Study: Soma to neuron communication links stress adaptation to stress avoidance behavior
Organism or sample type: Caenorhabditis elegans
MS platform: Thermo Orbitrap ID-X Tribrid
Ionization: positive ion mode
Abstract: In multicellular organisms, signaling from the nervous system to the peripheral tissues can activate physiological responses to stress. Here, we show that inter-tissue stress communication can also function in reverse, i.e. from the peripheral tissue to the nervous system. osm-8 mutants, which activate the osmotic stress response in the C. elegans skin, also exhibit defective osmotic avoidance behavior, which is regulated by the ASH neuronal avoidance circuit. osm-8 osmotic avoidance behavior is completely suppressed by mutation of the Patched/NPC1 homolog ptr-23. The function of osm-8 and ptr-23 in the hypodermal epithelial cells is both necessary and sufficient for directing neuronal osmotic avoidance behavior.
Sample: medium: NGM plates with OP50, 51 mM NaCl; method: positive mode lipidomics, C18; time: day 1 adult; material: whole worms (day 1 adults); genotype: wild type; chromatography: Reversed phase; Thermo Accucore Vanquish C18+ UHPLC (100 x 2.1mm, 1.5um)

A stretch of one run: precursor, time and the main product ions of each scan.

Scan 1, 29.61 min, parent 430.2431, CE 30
strong (>30%): 88.1118 78.0792 421.4329 235.0869

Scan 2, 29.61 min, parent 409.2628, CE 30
strong (>30%): 134.1890 93.9996 165.3268 126.7320

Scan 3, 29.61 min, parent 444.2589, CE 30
strong (>30%): 88.1119 202.9945 127.1627 146.8452 59.0606 183.1619 195.8549 54.0380 100.8692

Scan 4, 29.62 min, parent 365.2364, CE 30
strong (>30%): 70.0718 91.9296 59.0608 256.2365

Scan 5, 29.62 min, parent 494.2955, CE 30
strong (>30%): 348.2724 101.0590 53.3293

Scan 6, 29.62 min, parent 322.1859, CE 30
strong (>30%): 181.6800 54.9736 151.5354 61.8298 58.8473 217.6029 66.2188

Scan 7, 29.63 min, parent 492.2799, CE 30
strong (>30%): 88.1119 120.1176 470.3469 254.1694 69.9195 406.8246

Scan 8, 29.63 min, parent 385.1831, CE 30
strong (>30%): 88.1121 97.0648 95.9652 374.0683 136.1418

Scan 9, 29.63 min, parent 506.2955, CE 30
strong (>30%): 88.1121 97.0646 59.0602 123.0803 99.0436 115.0756 393.3653

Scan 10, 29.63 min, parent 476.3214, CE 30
strong (>30%): 88.1119 97.0647 59.0602 296.9586 212.7660 101.9750 59.0445 348.6873

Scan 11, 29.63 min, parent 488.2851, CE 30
strong (>30%): 88.1124 56.2173 474.2450

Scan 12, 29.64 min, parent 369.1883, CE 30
strong (>30%): 59.0242 56.9256 209.0791 82.9580 104.9074

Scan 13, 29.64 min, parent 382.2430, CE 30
strong (>30%): 193.1944 256.4588 123.0813 102.3995

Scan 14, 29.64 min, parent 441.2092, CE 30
strong (>30%): 60.4897 130.7762 55.4240 111.0226 107.6935 107.5515

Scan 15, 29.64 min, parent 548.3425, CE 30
strong (>30%): 88.1119 288.5664 174.2770

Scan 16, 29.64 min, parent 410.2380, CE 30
strong (>30%): 253.8229 130.4335 151.8160 204.3844 54.6110 91.6687 95.2895

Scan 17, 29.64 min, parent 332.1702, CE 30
strong (>30%): 169.0861 106.1172 152.8727 160.1465

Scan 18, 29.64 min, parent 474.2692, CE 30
strong (>30%): 88.1121 59.0602 91.6939 107.0610 60.6761 110.3537 92.6447

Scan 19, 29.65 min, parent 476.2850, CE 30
strong (>30%): 88.1123 59.0603 74.0964 113.0597 91.8876

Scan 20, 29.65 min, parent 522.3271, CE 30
strong (>30%): 99.0440 64.5656 112.3557 74.7200 109.5752 153.9967 106.0542 81.6689

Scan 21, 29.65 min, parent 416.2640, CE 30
strong (>30%): 88.1119 59.0604 56.0751 69.9963 408.9099 137.1740

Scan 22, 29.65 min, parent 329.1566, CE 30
strong (>30%): 329.1571 70.9770 71.9839 115.0089 166.9984 205.8482 319.1289 238.0017 187.9293 177.1676 298.7289 273.7077 103.1394 88.8619 327.2169 76.9700 55.9309 85.9611 113.9106 157.8633 79.0872 123.8294 129.1521 119.8611 313.6669 136.0635 147.0372 54.0089

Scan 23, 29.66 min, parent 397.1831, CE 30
strong (>30%): 90.8080 102.6287 220.5727 60.2737 279.9171 304.4195 59.5419 66.1787

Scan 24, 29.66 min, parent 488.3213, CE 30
strong (>30%): 88.1118 59.0602 408.6643 74.0963 270.7740 463.1172

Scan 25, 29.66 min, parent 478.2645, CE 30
strong (>30%): 59.0601 103.6349 315.4753 57.1282

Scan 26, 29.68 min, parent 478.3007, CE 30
strong (>30%): 99.0439 144.8923 97.0652 113.2082

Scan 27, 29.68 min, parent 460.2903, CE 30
strong (>30%): 88.1120 119.0856 360.3175 74.0967

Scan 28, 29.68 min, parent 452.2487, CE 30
strong (>30%): 199.3262 100.6143 154.1415 54.2487 209.5788 50.9148 433.8173 62.4171

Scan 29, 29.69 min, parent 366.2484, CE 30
strong (>30%): 123.0797 50.9132 295.9611 304.2937

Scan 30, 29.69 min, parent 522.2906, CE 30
strong (>30%): 88.1122 97.0644 154.7291 78.3817 113.0602 70.4115 109.8092 69.4280 163.3265 76.2161 193.7172
